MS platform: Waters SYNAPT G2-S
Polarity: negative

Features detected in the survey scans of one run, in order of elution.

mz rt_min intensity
309.118 1.59 3.5e3
232.082 1.59 2.1e3
354.082 1.59 1.5e3
240.018 1.59 1.0e3
341.094 1.59 9.8e2
135.045 1.59 9.4e2
243.050 1.59 9.1e2
249.098 1.59 6.8e2
227.997 1.59 4.8e2
116.071 1.60 1.9e3
158.925 1.60 7.3e2
141.019 1.60 6.3e2
368.100 1.60 5.8e2
306.119 1.60 4.5e2
233.066 1.60 4.4e2
246.991 1.62 4.8e3
160.061 1.62 4.2e3
244.083 1.62 3.2e3
184.061 1.62 2.9e3
178.053 1.62 2.6e3
323.098 1.62 7.9e2
447.114 1.62 5.9e2
199.060 1.62 3.9e2
229.034 1.62 2.6e2
139.040 1.64 5.0e3
267.073 1.64 3.8e3
211.072 1.64 2.5e3
220.993 1.64 2.4e3
234.992 1.64 2.3e3
452.083 1.64 1.5e3
260.077 1.64 9.7e2
274.092 1.64 8.1e2
375.129 1.64 6.7e2
371.103 1.64 6.6e2
179.056 1.64 6.4e2
352.063 1.64 2.8e2
212.056 1.64 2.6e2
250.074 1.65 4.0e3
305.045 1.65 3.9e3
339.069 1.65 3.5e3
291.018 1.65 3.4e3
143.035 1.65 3.3e3
340.068 1.65 2.6e3
121.030 1.65 1.9e3
245.061 1.65 1.7e3
279.017 1.65 1.6e3
382.117 1.65 1.4e3
200.055 1.65 1.3e3
418.130 1.65 1.2e3
335.098 1.65 1.1e3
156.066 1.65 7.6e2
403.089 1.65 6.3e2
158.046 1.65 5.9e2
285.109 1.65 4.8e2
317.086 1.65 3.9e2
281.124 1.68 5.0e3
273.061 1.68 3.2e3
347.097 1.68 2.5e3
582.253 1.68 1.9e3
213.039 1.68 1.6e3
286.092 1.68 1.5e3
200.986 1.68 4.1e2
137.024 1.70 4.6e3
296.100 1.70 2.9e3
625.102 1.70 2.4e3
415.087 1.70 2.2e3
239.056 1.70 2.2e3
288.018 1.70 2.1e3
641.077 1.70 1.8e3
148.040 1.70 1.6e3
262.001 1.70 1.6e3
348.087 1.70 1.2e3
353.107 1.70 1.1e3
299.041 1.70 7.3e2
146.082 1.70 6.7e2
470.092 1.70 6.6e2
231.991 1.70 6.6e2
300.074 1.70 5.9e2
358.125 1.70 5.5e2
521.109 1.70 3.5e2
191.055 1.72 3.9e3
252.087 1.72 3.8e3
248.971 1.72 3.2e3
293.087 1.72 3.2e3
242.103 1.72 2.9e3
230.012 1.72 2.6e3
243.135 1.72 2.6e3
342.083 1.72 2.5e3
115.039 1.72 2.3e3
491.104 1.72 2.2e3
419.120 1.72 2.1e3
409.044 1.72 1.7e3
283.043 1.72 1.6e3
129.055 1.72 1.5e3
169.014 1.72 1.1e3
375.089 1.72 9.6e2
287.035 1.72 9.2e2
101.060 1.72 9.1e2
549.143 1.72 8.3e2
505.120 1.72 8.0e2
380.101 1.72 7.6e2
248.060 1.72 7.5e2
123.008 1.72 6.2e2
242.067 1.72 6.1e2
173.045 1.73 4.8e3
202.071 1.73 4.1e3
471.163 1.73 3.9e3
566.258 1.73 3.4e3
352.113 1.73 3.1e3
303.119 1.73 3.0e3
313.086 1.73 2.9e3
173.009 1.73 2.8e3
351.129 1.73 2.2e3
256.082 1.73 2.2e3
218.103 1.73 2.0e3
246.008 1.73 1.8e3
227.066 1.73 1.6e3
295.093 1.73 1.6e3
228.087 1.73 1.4e3
257.066 1.73 1.3e3
287.087 1.73 1.0e3
235.118 1.73 7.5e2
333.081 1.73 7.5e2
344.096 1.73 6.4e2
276.019 1.73 6.3e2
332.099 1.73 5.2e2
230.996 1.75 5.1e3
277.084 1.75 4.8e3
306.064 1.75 4.4e3
183.065 1.75 3.9e3
159.030 1.75 2.1e3
169.050 1.75 2.0e3
218.012 1.75 2.0e3
347.145 1.75 2.0e3
103.003 1.75 1.9e3
331.102 1.75 1.8e3
271.990 1.75 1.7e3
157.014 1.75 1.6e3
438.199 1.75 1.5e3
377.108 1.75 1.5e3
117.019 1.75 1.3e3
445.098 1.75 7.5e2
444.060 1.75 6.1e2
112.040 1.75 5.4e2
187.108 1.77 4.9e3
345.082 1.77 4.1e3
276.055 1.77 3.5e3
341.088 1.77 2.9e3
232.027 1.77 2.4e3
320.081 1.77 2.3e3
466.059 1.77 2.2e3
373.113 1.77 1.8e3
241.046 1.77 1.8e3
243.991 1.77 1.8e3
359.062 1.77 1.7e3
364.105 1.77 1.6e3
349.111 1.77 1.5e3
435.024 1.77 1.4e3
393.049 1.77 1.4e3
262.038 1.77 1.4e3
261.055 1.77 1.3e3
337.112 1.77 7.6e2
166.050 1.77 4.9e2
290.033 1.79 4.5e3
319.060 1.79 3.9e3
250.002 1.79 3.4e3
383.103 1.79 2.7e3
343.103 1.79 2.6e3
605.136 1.79 2.1e3
275.070 1.79 2.1e3
164.071 1.79 1.9e3
323.135 1.79 1.8e3
260.023 1.79 1.6e3
150.055 1.79 1.3e3
313.140 1.79 1.1e3
195.031 1.79 9.8e2
198.077 1.79 9.7e2
411.056 1.79 7.4e2
533.151 1.79 7.3e2
157.051 1.79 6.2e2
332.144 1.79 6.1e2
409.081 1.80 4.3e3
414.107 1.80 4.1e3
143.034 1.80 3.4e3
329.086 1.80 3.3e3
175.061 1.80 3.1e3
172.061 1.80 3.1e3
178.984 1.80 2.9e3
509.061 1.80 2.9e3
304.014 1.80 2.9e3
184.061 1.80 2.5e3
266.070 1.80 2.4e3
359.098 1.80 2.4e3
330.083 1.80 2.1e3
253.119 1.80 2.0e3
403.124 1.80 1.9e3
236.059 1.80 1.8e3
196.061 1.80 1.7e3
429.104 1.80 1.4e3
147.012 1.80 1.3e3
269.030 1.80 1.2e3
145.014 1.80 1.0e3
127.039 1.80 8.2e2
296.079 1.80 7.7e2
387.093 1.80 6.9e2
111.045 1.80 6.4e2
395.065 1.82 4.2e3
165.055 1.82 3.3e3
246.043 1.82 2.4e3
246.097 1.82 2.3e3
124.040 1.82 2.3e3
333.028 1.82 1.9e3
301.140 1.82 1.5e3
227.056 1.82 1.4e3
389.072 1.82 1.2e3
291.107 1.82 9.4e2
305.088 1.82 8.7e2
267.054 1.82 7.8e2
178.051 1.82 5.9e2
355.066 1.84 4.3e3
275.113 1.84 3.9e3
131.035 1.84 3.7e3
282.065 1.84 3.5e3
193.035 1.84 3.5e3
109.029 1.84 3.4e3
215.996 1.84 3.1e3
241.035 1.84 3.1e3
327.072 1.84 3.0e3
447.114 1.84 2.7e3
352.104 1.84 2.6e3
322.096 1.84 2.2e3
244.082 1.84 2.0e3
226.071 1.84 1.9e3
273.097 1.84 1.1e3
443.123 1.84 1.0e3
419.029 1.84 9.0e2
264.091 1.87 4.1e3
194.045 1.87 3.6e3
291.018 1.87 3.2e3
277.119 1.87 2.4e3
282.989 1.87 2.3e3
337.053 1.87 2.0e3
231.087 1.87 1.6e3
288.108 1.87 1.3e3
272.023 1.87 1.3e3
639.121 1.87 1.1e3
200.092 1.87 1.0e3
321.065 1.87 8.5e2
329.134 1.87 8.1e2
180.066 1.87 6.0e2
170.082 1.87 5.7e2
395.029 1.88 4.6e3
238.969 1.88 3.7e3
332.044 1.88 3.3e3
283.987 1.88 1.7e3
292.086 1.88 1.7e3
447.024 1.90 4.2e3
124.007 1.90 3.9e3
278.070 1.90 3.6e3
427.019 1.90 2.8e3
303.019 1.90 2.6e3
450.108 1.90 1.8e3
367.067 1.90 1.1e3
437.076 1.90 7.9e2
294.101 1.92 2.8e3
216.088 1.92 2.4e3
608.174 1.92 1.1e3
165.019 1.92 6.0e2
308.117 1.93 4.2e3
275.022 1.93 4.0e3
270.007 1.93 3.7e3
274.039 1.93 3.4e3
415.088 1.93 3.2e3
222.077 1.93 1.8e3
368.096 1.93 1.5e3
359.096 1.93 1.1e3
347.134 1.93 1.1e3
234.078 1.95 5.0e3
302.136 1.95 4.5e3
227.103 1.95 3.5e3
407.065 1.95 3.4e3
191.019 1.95 2.8e3
145.014 1.95 2.4e3
281.082 1.95 2.3e3
124.040 1.95 2.2e3
280.085 1.95 2.2e3
202.108 1.95 2.1e3
363.130 1.95 1.8e3
187.061 1.95 1.7e3
162.022 1.95 1.6e3
139.040 1.95 1.5e3
433.134 1.95 1.1e3
245.113 1.95 9.5e2
316.151 1.95 5.7e2
305.159 1.95 3.4e2
337.150 1.97 4.5e3
249.007 1.97 3.5e3
380.096 1.97 3.2e3
152.035 1.97 3.1e3
176.038 1.97 2.4e3
309.011 1.97 2.0e3
303.143 1.97 1.9e3
284.025 1.97 1.3e3
421.044 1.97 1.0e3
348.113 1.97 5.3e2
173.082 1.97 5.3e2
108.045 1.97 5.2e2
399.093 1.99 4.3e3
419.192 1.99 2.1e3
189.421 1.99 5.0e2
149.027 2.00 4.5e3
400.962 2.00 4.4e3
223.061 2.00 4.1e3
414.141 2.00 3.7e3
378.980 2.00 3.2e3
306.101 2.00 2.9e3
475.110 2.00 2.7e3
175.098 2.00 2.4e3
276.091 2.00 2.4e3
268.943 2.00 2.2e3
361.113 2.00 2.0e3
233.103 2.00 1.5e3
322.133 2.00 1.3e3
244.976 2.00 1.2e3
189.390 2.00 1.2e3
322.097 2.00 1.0e3
189.315 2.00 5.7e2
263.060 2.00 4.0e2
301.056 2.02 5.0e3
280.104 2.02 4.6e3
447.094 2.02 1.6e3
403.196 2.02 1.1e3
301.129 2.02 8.1e2
189.330 2.02 7.5e2
539.139 2.02 4.0e2
205.071 2.05 4.7e3
232.976 2.05 4.7e3
230.013 2.05 3.4e3
389.181 2.05 3.4e3
313.056 2.05 2.8e3
252.088 2.05 2.7e3
215.997 2.05 1.9e3
450.141 2.05 1.9e3
607.132 2.05 1.8e3
431.156 2.05 1.6e3
288.091 2.05 1.1e3
219.123 2.05 9.2e2
325.140 2.05 4.0e2
371.135 2.05 3.9e2
350.128 2.07 5.0e3
415.161 2.07 4.6e3
178.984 2.07 3.0e3
417.176 2.07 2.5e3
142.051 2.07 2.3e3
234.973 2.07 1.5e3
338.127 2.07 1.4e3
300.018 2.07 1.3e3
103.003 2.07 1.3e3
136.040 2.07 1.1e3
291.053 2.07 8.2e2
401.110 2.07 6.8e2
274.987 2.07 6.2e2
177.056 2.07 5.8e2
405.139 2.07 5.0e2
356.098 2.08 4.8e3
216.088 2.08 4.0e3
338.091 2.08 3.5e3
387.130 2.08 3.4e3
253.072 2.08 1.8e3
259.028 2.08 1.8e3
307.085 2.08 1.6e3
211.061 2.08 1.2e3
238.969 2.08 1.1e3
470.172 2.08 1.0e3
295.013 2.08 1.0e3
283.130 2.08 8.7e2
321.118 2.08 6.9e2
213.076 2.08 5.7e2
425.108 2.08 5.1e2
229.017 2.10 5.0e3
149.060 2.10 4.9e3
165.055 2.10 4.5e3
256.976 2.10 3.8e3
195.066 2.10 3.7e3
133.029 2.10 3.2e3
415.088 2.10 2.4e3
332.081 2.10 2.4e3
290.070 2.10 2.0e3
290.034 2.10 1.4e3
565.155 2.10 9.6e2
217.987 2.10 9.0e2
289.165 2.10 7.3e2
598.086 2.10 6.9e2
157.050 2.12 4.4e3
167.035 2.12 3.4e3
383.098 2.12 3.2e3
291.018 2.12 3.0e3
131.071 2.12 2.7e3
258.134 2.12 2.5e3
411.091 2.12 2.2e3
